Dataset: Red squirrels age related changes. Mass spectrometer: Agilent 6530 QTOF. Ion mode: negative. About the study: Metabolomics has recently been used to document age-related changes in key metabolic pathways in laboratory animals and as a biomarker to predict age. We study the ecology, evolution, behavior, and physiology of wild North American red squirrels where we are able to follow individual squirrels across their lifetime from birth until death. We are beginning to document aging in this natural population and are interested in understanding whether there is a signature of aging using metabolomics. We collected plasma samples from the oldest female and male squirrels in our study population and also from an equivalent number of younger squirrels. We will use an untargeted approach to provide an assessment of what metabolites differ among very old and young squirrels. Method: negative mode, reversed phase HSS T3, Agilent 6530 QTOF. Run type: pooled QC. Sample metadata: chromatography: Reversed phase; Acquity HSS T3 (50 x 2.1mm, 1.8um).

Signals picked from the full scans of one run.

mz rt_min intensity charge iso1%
205.839 4.63 2.5e3 - -
207.837 4.63 2.3e3 - -
300.018 4.65 3.2e3 - -
102.956 4.65 1.4e3 - -
259.129 4.72 4.5e3 1 15
131.071 4.73 5.2e3 - -
310.983 4.74 1.5e3 - -
138.055 4.78 2.6e3 - -
182.045 4.78 2.0e3 - -
219.123 4.78 1.9e3 - -
249.088 4.82 2.3e3 - -
401.109 4.83 3.6e3 1 17
258.996 4.84 4.6e3 - -
158.082 4.86 1.4e3 - -
254.928 4.86 1.3e3 - -
187.014 4.87 3.0e3 - -
164.836 4.87 2.9e3 - -
313.093 4.87 2.6e3 - -
197.043 4.88 8.7e3 1 10
281.100 4.88 2.5e3 1 18
163.040 4.88 1.5e3 - -
245.010 4.89 6.6e3 - -
289.898 4.90 2.7e3 - -
247.040 4.90 2.4e3 - -
291.894 4.90 2.2e3 - -
255.822 4.91 6.1e3 1 8
259.816 4.91 2.1e3 - -
131.061 4.92 2.4e3 - -
531.134 4.92 1.5e3 1 28
308.113 4.93 4.5e3 1 21
199.805 4.93 3.7e3 - -
308.009 4.93 2.3e3 - -
580.132 4.93 1.9e3 - -
197.808 4.93 7.7e3 - -
195.810 4.93 7.2e3 - -
134.061 4.93 7.1e3 1 13
342.887 4.93 4.6e3 1 12
557.259 4.93 3.6e3 1 33
238.007 4.93 3.3e3 - -
179.173 4.93 1.8e3 - -
447.077 4.93 1.5e3 - -
398.904 4.94 2.1e3 1 29
303.924 4.94 2.1e3 - -
437.051 4.94 2.1e3 - -
441.061 4.94 1.5e3 - -
305.920 4.94 1.4e3 - -
189.076 4.95 1.6e3 - -
314.025 4.96 1.9e3 - -
165.022 4.96 1.4e3 - -
175.061 4.97 3.7e3 - -
160.842 4.98 9.5e3 - -
300.017 4.99 2.1e3 - -
529.109 4.99 1.4e3 - -
207.836 5.01 2.0e3 - -
175.062 5.02 3.7e3 - -
369.084 5.02 2.9e3 1 20
287.023 5.02 1.4e3 - -
343.104 5.04 2.0e3 1 21
323.134 5.05 1.3e3 - -
121.029 5.08 2.6e3 - -
151.040 5.08 3.2e3 - -
293.114 5.18 5.5e3 1 19
355.067 5.20 4.4e3 1 19
259.109 5.35 2.4e3 1 22
261.104 5.36 3.2e3 1 17
107.050 5.38 1.9e3 - -
555.243 5.38 1.5e3 1 27
151.040 5.39 3.3e3 1 14
175.097 5.42 2.9e3 1 15
262.910 5.47 3.1e3 - -
197.003 5.47 1.9e3 - -
201.076 5.47 1.3e3 - -
194.996 5.48 5.4e3 - -
297.064 5.48 4.3e3 1 16
261.903 5.48 2.6e3 - -
264.907 5.48 1.7e3 - -
263.902 5.48 1.7e3 - -
131.071 5.48 3.2e3 - -
266.995 5.48 1.9e3 - -
203.092 5.53 2.5e3 - -
163.039 5.53 2.5e3 - -
187.007 5.58 3.2e3 - -
341.087 5.65 6.9e3 1 16
199.058 5.67 5.3e3 - -
467.132 5.67 4.7e3 1 25
431.155 5.67 4.4e3 1 22
59.014 5.67 3.1e3 - -
477.161 5.67 1.7e3 - -
189.029 5.68 2.5e3 - -
159.066 5.68 1.5e3 - -
336.072 5.74 1.4e3 - -
250.026 5.77 3.6e3 - -
255.822 5.77 2.7e3 - -
260.054 5.78 6.5e3 1 16
228.043 5.78 3.1e3 1 12
74.026 5.78 2.1e3 - -
213.981 5.78 1.5e3 - -
257.819 5.79 2.7e3 - -
151.039 5.81 2.4e3 - -
265.075 5.86 3.0e3 1 20
